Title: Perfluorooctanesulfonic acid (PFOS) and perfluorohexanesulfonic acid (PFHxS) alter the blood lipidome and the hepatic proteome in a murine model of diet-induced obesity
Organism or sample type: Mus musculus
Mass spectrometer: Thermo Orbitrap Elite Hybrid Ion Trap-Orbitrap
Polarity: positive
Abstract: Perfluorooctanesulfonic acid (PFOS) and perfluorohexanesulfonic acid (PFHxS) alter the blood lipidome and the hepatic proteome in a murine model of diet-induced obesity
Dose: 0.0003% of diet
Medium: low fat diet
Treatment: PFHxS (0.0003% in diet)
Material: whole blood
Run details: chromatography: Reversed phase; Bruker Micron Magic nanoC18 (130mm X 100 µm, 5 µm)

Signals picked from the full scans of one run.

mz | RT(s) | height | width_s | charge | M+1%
982.257 | 113 | 2.1e6 | 44 | 1 | 80
1012.302 | 113 | 2.0e6 | 41 | 1 | 93
1294.362 | 113 | 1.5e6 | 58 | 1 | 113
906.258 | 113 | 9.1e5 | 41 | 1 | 81
494.173 | 113 | 5.4e5 | 41 | - | -
864.266 | 113 | 5.3e5 | 41 | 1 | 62
1130.292 | 113 | 4.8e5 | 51 | 1 | 104
1160.340 | 113 | 4.1e5 | 44 | - | -
938.285 | 113 | 3.9e5 | 38 | 1 | 89
922.290 | 113 | 3.5e5 | 31 | 1 | 66
648.380 | 113 | 3.1e5 | 66 | - | -
835.220 | 113 | 2.4e5 | 87 | 1 | 75
692.406 | 113 | 2.3e5 | 73 | - | -
1020.257 | 113 | 2.1e5 | 52 | - | -
477.146 | 113 | 2.1e5 | 34 | - | -
758.222 | 113 | 1.8e5 | 18 | - | -
998.288 | 117 | 7.4e7 | 41 | 1 | 98
760.201 | 117 | 2.5e7 | 35 | 1 | 68
782.567 | 117 | 4.9e6 | 88 | 1 | 52
702.213 | 117 | 3.9e6 | 38 | 1 | 55
1056.271 | 117 | 8.2e5 | 38 | 1 | 93
535.134 | 117 | 3.2e5 | 32 | - | -
716.229 | 117 | 3.1e5 | 41 | 1 | 58
661.655 | 117 | 2.9e5 | 44 | 2 | 82
680.481 | 117 | 2.7e5 | 28 | - | -
685.435 | 120 | 1.5e6 | 34 | 1 | 39
642.210 | 120 | 6.5e5 | 38 | 1 | 54
809.586 | 120 | 5.9e5 | 73 | - | -
780.551 | 120 | 5.4e5 | 62 | 1 | 46
850.553 | 120 | 3.3e5 | 18 | - | -
804.551 | 120 | 3.0e5 | 44 | - | -
656.199 | 120 | 3.0e5 | 21 | 2 | 107
1040.306 | 120 | 2.7e5 | 25 | 1 | 76
810.600 | 120 | 2.6e5 | 94 | - | -
1300.359 | 120 | 2.5e5 | 44 | - | -
874.262 | 120 | 1.8e5 | 14 | - | -
608.384 | 120 | 1.5e5 | 32 | - | -
545.133 | 120 | 1.3e5 | 32 | - | -
663.454 | 124 | 3.3e6 | 41 | 1 | 44
568.191 | 124 | 9.7e5 | 38 | 1 | 39
546.353 | 124 | 6.8e5 | 51 | 1 | 36
857.185 | 124 | 4.4e5 | 25 | 1 | 55
604.354 | 124 | 3.1e5 | 70 | - | -
710.148 | 124 | 3.0e5 | 98 | - | -
852.230 | 124 | 2.9e5 | 21 | - | -
576.411 | 124 | 2.9e5 | 17 | - | -
620.436 | 124 | 2.4e5 | 14 | - | -
854.227 | 124 | 2.3e5 | 21 | - | -
791.248 | 124 | 1.9e5 | 28 | - | -
554.176 | 127 | 5.1e6 | 32 | 1 | 35
575.126 | 127 | 1.4e6 | 45 | 1 | 35
537.149 | 127 | 8.8e5 | 34 | 1 | 35
545.079 | 127 | 4.2e5 | 46 | 1 | 39
539.210 | 127 | 4.1e5 | 51 | - | -
610.184 | 127 | 3.8e5 | 32 | 1 | 56
649.145 | 127 | 2.7e5 | 41 | - | -
522.135 | 127 | 2.3e5 | 21 | - | -
564.359 | 127 | 2.3e5 | 70 | - | -
534.255 | 127 | 2.1e5 | 38 | - | -
625.246 | 127 | 1.9e5 | 28 | - | -
508.188 | 127 | 1.6e5 | 18 | - | -
559.131 | 131 | 2.8e7 | 32 | 1 | 45
510.108 | 131 | 2.8e6 | 18 | 2 | 84
584.127 | 131 | 1.7e6 | 14 | 2 | 95
658.146 | 131 | 7.1e5 | 10 | - | -
529.139 | 131 | 6.9e5 | 21 | 1 | 34
512.106 | 131 | 5.9e5 | 14 | 2 | 42
622.136 | 131 | 5.6e5 | 10 | 2 | 52
547.118 | 131 | 4.6e5 | 14 | 2 | 87
548.617 | 131 | 2.7e5 | 14 | - | -
797.152 | 131 | 2.4e5 | 14 | - | -
515.123 | 131 | 1.9e5 | 21 | - | -
774.497 | 131 | 1.8e5 | 24 | - | -
502.126 | 131 | 1.6e5 | 21 | - | -
649.115 | 131 | 1.6e5 | 14 | - | -
545.115 | 134 | 1.4e5 | 14 | - | -
575.096 | 138 | 6.7e5 | 21 | 1 | 39
501.078 | 138 | 4.1e5 | 21 | 1 | 31
391.064 | 138 | 2.0e5 | 21 | - | -
436.590 | 138 | 1.6e5 | 14 | - | -
355.070 | 141 | 2.1e7 | 19 | 1 | 35
376.259 | 141 | 1.8e7 | 19 | 1 | 24
430.089 | 141 | 6.4e6 | 15 | - | -
398.241 | 141 | 4.4e6 | 19 | 1 | 18
431.086 | 141 | 3.6e6 | 15 | - | -
409.175 | 141 | 8.1e5 | 19 | 1 | 16
433.082 | 141 | 1.7e5 | 28 | - | -
427.059 | 141 | 1.5e5 | 19 | - | -
359.063 | 141 | 1.5e5 | 11 | - | -
504.344 | 141 | 1.5e5 | 19 | - | -
395.063 | 141 | 1.4e5 | 11 | - | -
385.117 | 141 | 9.8e4 | 11 | - | -
506.360 | 141 | 8.4e4 | 15 | - | -
353.040 | 141 | 7.3e4 | 11 | - | -
358.066 | 145 | 5.5e5 | 15 | - | -
478.329 | 145 | 4.6e5 | 19 | 1 | 22
414.270 | 162 | 9.8e3 | 28 | - | -
393.297 | 166 | 4.8e4 | 17 | 1 | 17
366.109 | 166 | 1.0e4 | 19 | - | -
467.102 | 171 | 7.2e4 | 17 | 1 | 24
541.121 | 171 | 1.4e4 | 29 | 1 | 37
393.083 | 171 | 9.9e3 | 24 | 1 | 18
536.165 | 174 | 5.2e4 | 29 | 1 | 33
462.147 | 174 | 1.8e4 | 36 | 1 | 27
503.107 | 176 | 3.3e4 | 32 | - | -
610.184 | 176 | 3.0e4 | 29 | 1 | 42
850.251 | 182 | 1.0e4 | 15 | 1 | 67
560.328 | 1247 | 1.2e4 | 13 | 1 | 27
543.301 | 1247 | 1.1e4 | 13 | 1 | 29
565.283 | 1251 | 1.3e4 | 13 | 1 | 26
520.333 | 1257 | 1.0e4 | 10 | 1 | 25
604.354 | 1290 | 2.3e4 | 15 | 1 | 28
587.327 | 1290 | 2.1e4 | 13 | 1 | 31
609.309 | 1290 | 1.7e4 | 13 | 1 | 28
564.359 | 1296 | 2.0e4 | 11 | 1 | 26
547.333 | 1296 | 1.5e4 | 11 | 1 | 28
569.314 | 1296 | 1.1e4 | 11 | 1 | 23
648.380 | 1323 | 3.6e4 | 11 | 1 | 29
631.353 | 1323 | 2.3e4 | 11 | 1 | 32
653.335 | 1323 | 2.0e4 | 11 | 1 | 31
608.385 | 1330 | 4.6e4 | 11 | 1 | 28
591.359 | 1330 | 2.9e4 | 11 | 1 | 29
613.341 | 1330 | 2.0e4 | 11 | 1 | 25
692.406 | 1353 | 2.2e4 | 12 | 1 | 34
697.362 | 1353 | 1.2e4 | 12 | 1 | 32
675.380 | 1353 | 9.9e3 | 12 | 1 | 40
652.411 | 1362 | 3.3e4 | 11 | 1 | 33
635.385 | 1362 | 1.8e4 | 11 | 1 | 29
657.367 | 1362 | 1.2e4 | 12 | 1 | 32
736.433 | 1384 | 1.1e4 | 11 | 1 | 38
696.438 | 1391 | 1.7e4 | 10 | 1 | 34
567.330 | 1489 | 1.4e4 | 17 | 2 | 57
589.343 | 1505 | 1.9e4 | 15 | 2 | 49
597.856 | 1506 | 1.0e4 | 18 | 2 | 66
611.356 | 1521 | 1.7e4 | 16 | 2 | 56
619.869 | 1521 | 1.1e4 | 17 | 2 | 60
633.369 | 1536 | 1.6e4 | 17 | 2 | 74
641.883 | 1539 | 1.3e4 | 17 | 2 | 73
655.382 | 1552 | 1.7e4 | 15 | 2 | 56
663.896 | 1552 | 1.1e4 | 15 | 2 | 61
677.395 | 1566 | 1.2e4 | 15 | 2 | 57
413.077 | 1673 | 9.4e3 | 21 | 1 | 26
462.147 | 1695 | 1.3e4 | 812 | 1 | 32
519.139 | 1698 | 3.0e4 | 861 | 1 | 34
430.888 | 1799 | 9.5e3 | 6 | - | -
523.114 | 1804 | 1.6e4 | 14 | 1 | 27
447.293 | 1836 | 1.9e4 | 25 | 1 | 22
559.131 | 1881 | 1.1e4 | 8 | 1 | 31
483.353 | 1980 | 1.1e4 | 22 | 1 | 32
505.335 | 1981 | 7.8e4 | 19 | 1 | 24
500.379 | 1981 | 1.5e4 | 22 | 1 | 27
536.165 | 1985 | 2.9e4 | 534 | 1 | 36
503.107 | 1988 | 3.6e4 | 112 | 1 | 31
610.184 | 1988 | 2.6e4 | 108 | 1 | 44
760.585 | 1988 | 1.8e4 | 12 | - | -
399.245 | 2012 | 1.5e5 | 25 | - | -
375.214 | 2012 | 2.4e4 | 23 | - | -
431.261 | 2014 | 7.8e4 | 16 | 1 | 17
377.230 | 2014 | 1.0e4 | 36 | - | -
467.102 | 2017 | 7.1e4 | 67 | 1 | 23
393.298 | 2017 | 4.8e4 | 30 | 1 | 16
503.318 | 2017 | 2.5e4 | 19 | 1 | 25
414.269 | 2017 | 1.3e4 | 61 | - | -
455.225 | 2025 | 4.1e4 | 13 | 1 | 17
361.025 | 2028 | 1.9e4 | 66 | - | -
437.193 | 2028 | 1.5e4 | 87 | - | -
357.072 | 2028 | 1.2e4 | 60 | - | -
411.094 | 2030 | 6.1e5 | 148 | 1 | 37
359.028 | 2033 | 1.2e5 | 112 | 1 | 21
455.225 | 2038 | 4.2e4 | 12 | - | -
353.172 | 2042 | 2.2e4 | 14 | - | -
389.251 | 2042 | 2.1e4 | 14 | - | -
351.214 | 2042 | 2.1e4 | 36 | 1 | 17
425.214 | 2042 | 1.1e4 | 33 | 1 | 19
425.287 | 2045 | 1.1e4 | 120 | - | -
441.152 | 2048 | 3.9e4 | 15 | - | -
400.984 | 2053 | 1.1e5 | 138 | 1 | 23
421.256 | 2053 | 2.9e4 | 13 | 1 | 22
554.174 | 2053 | 2.0e4 | 126 | 1 | 40
463.130 | 2053 | 1.6e4 | 22 | 1 | 32
501.076 | 2053 | 1.1e4 | 13 | - | -
358.248 | 2056 | 1.4e4 | 33 | 1 | 21
429.246 | 2056 | 1.4e4 | 14 | 1 | 19
371.241 | 2057 | 2.8e4 | 17 | 1 | 15
365.170 | 2060 | 1.7e4 | 10 | - | -
531.129 | 2060 | 1.3e4 | 14 | 1 | 28
563.375 | 2063 | 8.8e4 | 15 | 1 | 21
353.230 | 2063 | 5.5e4 | 14 | 1 | 12
558.419 | 2063 | 9.8e3 | 18 | 1 | 28
487.109 | 2070 | 1.2e5 | 112 | - | -
485.112 | 2071 | 5.5e5 | 143 | - | -
561.110 | 2075 | 2.1e4 | 156 | - | -
488.109 | 2075 | 1.9e4 | 131 | 1 | 16
486.113 | 2077 | 2.3e5 | 128 | - | -
415.051 | 2080 | 7.8e4 | 16 | 1 | 17
504.118 | 2082 | 1.9e4 | 13 | 1 | 30
560.131 | 2094 | 1.7e5 | 110 | 1 | 51
427.186 | 2098 | 3.9e5 | 36 | 1 | 20
405.203 | 2098 | 1.1e5 | 37 | 1 | 16
425.157 | 2098 | 7.1e4 | 21 | 1 | 17
449.167 | 2098 | 2.0e4 | 37 | 1 | 18
371.123 | 2098 | 1.3e4 | 28 | 1 | 16
389.170 | 2098 | 1.1e4 | 14 | - | -
489.302 | 2101 | 1.9e4 | 14 | 1 | 20
491.050 | 2101 | 9.6e3 | 96 | - | -
415.051 | 2107 | 8.8e4 | 16 | 1 | 16
533.096 | 2119 | 1.6e4 | 13 | 1 | 29
425.157 | 2123 | 1.2e5 | 10 | 1 | 17
427.192 | 2125 | 8.7e4 | 10 | 1 | 20
409.163 | 2128 | 2.0e5 | 11 | 1 | 21
402.964 | 2128 | 1.2e4 | 153 | - | -
387.180 | 2128 | 1.2e4 | 11 | - | -
378.265 | 2138 | 1.1e5 | 110 | - | -
353.230 | 2140 | 1.9e4 | 13 | 1 | 14
429.282 | 2140 | 1.4e4 | 13 | 1 | 20
358.248 | 2156 | 1.7e4 | 24 | 1 | 20
414.215 | 2156 | 1.6e4 | 45 | 1 | 21
376.259 | 2160 | 7.3e6 | 42 | 1 | 25
398.241 | 2160 | 2.7e6 | 125 | 1 | 24
393.286 | 2160 | 7.8e4 | 13 | 1 | 14
773.492 | 2160 | 7.5e4 | 12 | 1 | 42
751.510 | 2160 | 4.0e4 | 12 | 1 | 38
768.536 | 2160 | 2.4e4 | 13 | 1 | 44
383.080 | 2167 | 9.7e3 | 14 | - | -
365.229 | 2170 | 1.1e4 | 14 | 1 | 15
616.175 | 2174 | 3.6e4 | 21 | 1 | 36
381.280 | 2174 | 1.4e4 | 131 | - | -
381.101 | 2174 | 1.3e4 | 61 | - | -
506.360 | 2179 | 1.1e5 | 114 | 1 | 20
478.329 | 2179 | 1.2e4 | 75 | 1 | 27
399.058 | 2183 | 1.3e4 | 79 | - | -
554.175 | 2185 | 2.4e4 | 29 | 1 | 31
423.142 | 2185 | 1.1e4 | 16 | 1 | 25
513.230 | 2187 | 1.0e5 | 9 | 1 | 17
411.122 | 2187 | 2.2e4 | 13 | 1 | 24
409.176 | 2196 | 1.7e6 | 15 | 1 | 21
387.194 | 2196 | 8.6e5 | 12 | 1 | 21
461.212 | 2196 | 2.4e4 | 12 | 1 | 24
453.173 | 2202 | 8.8e4 | 10 | 1 | 14
437.193 | 2204 | 1.6e5 | 10 | 1 | 21
415.211 | 2204 | 2.3e4 | 10 | - | -
390.275 | 2204 | 1.7e4 | 10 | - | -
373.098 | 2206 | 9.4e4 | 118 | 1 | 3
413.074 | 2211 | 1.4e5 | 62 | 1 | 19
387.272 | 2211 | 3.8e4 | 12 | 1 | 15
524.371 | 2214 | 9.9e4 | 114 | 1 | 20
373.256 | 2214 | 2.2e4 | 13 | - | -
417.282 | 2214 | 1.0e4 | 13 | - | -
782.566 | 2216 | 3.3e4 | 204 | 1 | 44
546.352 | 2216 | 9.9e3 | 117 | - | -
519.138 | 2219 | 3.3e4 | 121 | 1 | 32
381.261 | 2219 | 2.0e4 | 19 | 1 | 17
374.097 | 2220 | 9.8e3 | 126 | - | -
539.210 | 2225 | 5.3e5 | 16 | 1 | 25
534.254 | 2225 | 3.7e4 | 16 | 1 | 19
517.227 | 2225 | 2.2e4 | 10 | 1 | 21
489.070 | 2229 | 3.0e4 | 72 | - | -
399.123 | 2229 | 1.0e4 | 15 | 1 | 29
359.239 | 2232 | 3.1e5 | 10 | 1 | 14
599.266 | 2232 | 3.7e4 | 12 | 1 | 27
427.118 | 2232 | 1.2e4 | 12 | 1 | 25
559.131 | 2241 | 8.8e5 | 140 | 1 | 50
389.251 | 2241 | 1.8e4 | 9 | 1 | 15
437.214 | 2248 | 1.2e4 | 8 | 1 | 20
415.069 | 2254 | 1.7e4 | 31 | - | -
625.246 | 2257 | 6.7e4 | 12 | 1 | 26
760.584 | 2260 | 2.0e5 | 264 | 1 | 43
786.599 | 2260 | 4.5e4 | 274 | 1 | 45
758.568 | 2260 | 1.8e4 | 258 | - | -
685.302 | 2266 | 1.3e4 | 13 | - | -
415.282 | 2266 | 1.1e4 | 15 | - | -
394.162 | 2285 | 3.7e4 | 15 | 1 | 13
413.074 | 2294 | 3.8e4 | 10 | 1 | 18
633.149 | 2303 | 2.2e4 | 279 | 1 | 47
487.093 | 2307 | 1.6e5 | 17 | 1 | 26
485.113 | 2322 | 9.5e5 | 83 | 1 | 43
563.088 | 2333 | 1.1e4 | 115 | - | -
487.093 | 2340 | 1.8e5 | 10 | 1 | 26
429.219 | 2342 | 1.5e4 | 31 | - | -
577.133 | 2349 | 2.4e4 | 11 | 1 | 30
421.233 | 2352 | 3.3e4 | 14 | 1 | 13
581.364 | 2357 | 1.0e4 | 12 | 1 | 32
401.288 | 2360 | 1.7e4 | 14 | 1 | 19
537.339 | 2360 | 1.5e4 | 14 | - | -
405.222 | 2364 | 3.0e4 | 15 | 1 | 24
493.313 | 2364 | 1.8e4 | 15 | - | -
357.260 | 2364 | 1.1e4 | 18 | - | -
449.287 | 2364 | 1.0e4 | 15 | - | -
411.094 | 2368 | 1.5e6 | 17 | 1 | 36
401.985 | 2368 | 7.6e4 | 150 | 1 | 5
402.982 | 2368 | 4.8e4 | 153 | - | -
460.951 | 2368 | 1.7e4 | 192 | - | -
389.112 | 2368 | 1.6e4 | 14 | 1 | 21
405.262 | 2368 | 1.0e4 | 14 | - | -
383.204 | 2374 | 2.0e4 | 11 | 1 | 15
475.003 | 2377 | 9.9e4 | 220 | 1 | 27
495.265 | 2379 | 5.7e4 | 132 | - | -
635.128 | 2379 | 1.4e4 | 157 | - | -
549.021 | 2384 | 1.8e4 | 205 | - | -
402.965 | 2390 | 3.3e4 | 206 | - | -
1003.242 | 2392 | 9.7e3 | 167 | 1 | 92
477.000 | 2396 | 1.6e4 | 226 | - | -
496.268 | 2396 | 1.3e4 | 171 | - | -
999.288 | 2396 | 1.1e4 | 171 | - | -
663.452 | 2399 | 1.9e4 | 169 | 1 | 44
418.995 | 2405 | 1.4e4 | 201 | - | -
469.081 | 2415 | 3.2e4 | 34 | 1 | 27
407.201 | 2415 | 1.1e4 | 16 | 1 | 31
561.110 | 2425 | 9.1e4 | 12 | 1 | 33
418.033 | 2433 | 1.9e4 | 190 | - | -
439.203 | 2433 | 1.8e4 | 138 | 1 | 25
463.302 | 2435 | 1.0e4 | 18 | 1 | 25
507.328 | 2435 | 1.0e4 | 16 | 1 | 29
419.277 | 2435 | 1.0e4 | 18 | 1 | 22
383.141 | 2454 | 1.8e4 | 22 | 1 | 18
359.028 | 2467 | 2.1e5 | 176 | 1 | 19
445.120 | 2467 | 1.8e5 | 59 | 1 | 27
889.232 | 2467 | 2.8e4 | 17 | 1 | 81
463.130 | 2469 | 1.1e4 | 13 | 1 | 29
998.287 | 2474 | 1.3e4 | 43 | - | -
1000.286 | 2474 | 1.0e4 | 43 | - | -
948.220 | 2474 | 1.0e4 | 165 | 1 | 76
360.061 | 2478 | 1.2e4 | 33 | 1 | 14
559.131 | 2483 | 1.3e5 | 22 | 1 | 32
519.138 | 2484 | 2.6e4 | 41 | 1 | 36
431.087 | 2501 | 4.7e5 | 151 | 1 | 20
963.251 | 2501 | 1.8e5 | 134 | 1 | 89
503.107 | 2501 | 1.8e5 | 46 | 1 | 31
352.341 | 2501 | 2.3e4 | 26 | 1 | 16
525.179 | 2501 | 1.6e4 | 13 | 1 | 24
637.304 | 2501 | 1.6e4 | 9 | 1 | 36
581.241 | 2501 | 1.1e4 | 9 | 1 | 34
469.313 | 2518 | 1.2e4 | 10 | 1 | 23
359.069 | 2551 | 1.0e4 | 218 | - | -
373.098 | 2555 | 1.3e5 | 89 | 1 | 2
559.131 | 2555 | 1.1e5 | 20 | 1 | 34
374.097 | 2555 | 1.6e4 | 89 | 1 | 8
815.213 | 2567 | 5.0e4 | 109 | 1 | 71
947.219 | 2567 | 1.2e4 | 49 | - | -
352.340 | 2573 | 3.9e4 | 31 | 1 | 12
416.038 | 2575 | 2.1e5 | 104 | - | -
475.003 | 2575 | 1.0e5 | 47 | - | -
760.584 | 2577 | 2.9e4 | 37 | 1 | 45
365.113 | 2581 | 9.4e3 | 15 | 1 | 21
469.081 | 2590 | 1.8e4 | 22 | 1 | 23
709.147 | 2590 | 1.6e4 | 30 | 1 | 56
543.099 | 2593 | 1.6e4 | 21 | 1 | 40
577.125 | 2602 | 2.7e4 | 125 | 1 | 41
593.156 | 2602 | 1.8e4 | 52 | 1 | 44
543.099 | 2624 | 1.7e4 | 28 | 1 | 36
521.117 | 2624 | 1.6e4 | 28 | 1 | 32
633.150 | 2661 | 2.0e5 | 78 | 1 | 47
667.175 | 2684 | 5.1e4 | 37 | 1 | 53
367.992 | 2684 | 1.1e4 | 50 | 1 | 20
360.027 | 2688 | 5.8e4 | 170 | - | -
361.025 | 2688 | 4.5e4 | 170 | - | -
783.166 | 2713 | 1.5e4 | 22 | 1 | 65
383.331 | 2722 | 9.4e3 | 25 | 1 | 24
369.085 | 2727 | 1.4e4 | 60 | 1 | 17
543.099 | 2734 | 1.1e5 | 24 | 1 | 32
483.133 | 2744 | 1.4e4 | 28 | 1 | 20
352.340 | 2748 | 8.0e4 | 26 | 1 | 10
760.584 | 2748 | 4.6e4 | 52 | 1 | 46
521.117 | 2748 | 2.8e4 | 41 | 1 | 32
418.996 | 2748 | 1.8e4 | 89 | 1 | 23
786.599 | 2748 | 1.2e4 | 58 | 1 | 61
364.357 | 2780 | 2.3e4 | 32 | - | -
707.168 | 2792 | 3.3e5 | 80 | 1 | 57
667.175 | 2792 | 7.8e4 | 16 | 1 | 52
651.143 | 2792 | 5.4e4 | 17 | 1 | 50
702.212 | 2792 | 3.2e4 | 84 | 1 | 50
445.120 | 2825 | 7.6e5 | 35 | 1 | 42
373.098 | 2825 | 7.6e4 | 53 | - | -
369.086 | 2856 | 1.3e4 | 34 | 1 | 16
504.108 | 2861 | 4.6e5 | 19 | - | -
505.105 | 2861 | 2.4e5 | 17 | 1 | 22
963.250 | 2861 | 2.1e5 | 21 | - | -
352.340 | 2861 | 2.0e5 | 19 | 1 | 11
965.249 | 2861 | 1.5e5 | 21 | 1 | 56
563.073 | 2861 | 9.5e4 | 19 | 1 | 37
760.584 | 2861 | 8.5e4 | 50 | 1 | 46
617.118 | 2861 | 7.7e4 | 58 | 1 | 44
815.212 | 2861 | 4.9e4 | 21 | - | -
595.136 | 2861 | 3.1e4 | 19 | 1 | 44
1003.242 | 2861 | 1.9e4 | 23 | 1 | 96
947.218 | 2861 | 1.7e4 | 19 | 1 | 76
579.104 | 2861 | 1.7e4 | 19 | 1 | 41
1151.279 | 2861 | 1.3e4 | 19 | 1 | 100
612.162 | 2861 | 1.0e4 | 21 | 1 | 45
981.277 | 2861 | 9.9e3 | 21 | 1 | 69
364.357 | 2883 | 4.9e4 | 18 | 1 | 21
786.599 | 2883 | 2.0e4 | 28 | - | -
369.352 | 2883 | 1.1e4 | 29 | - | -
504.108 | 2887 | 5.0e5 | 22 | - | -
577.126 | 2887 | 3.9e5 | 22 | 1 | 42
505.105 | 2887 | 2.7e5 | 22 | - | -
593.157 | 2887 | 2.2e5 | 19 | 1 | 45
924.268 | 2887 | 6.7e4 | 22 | - | -
401.342 | 2887 | 6.5e4 | 22 | 1 | 26
926.267 | 2887 | 4.5e4 | 22 | 1 | 50
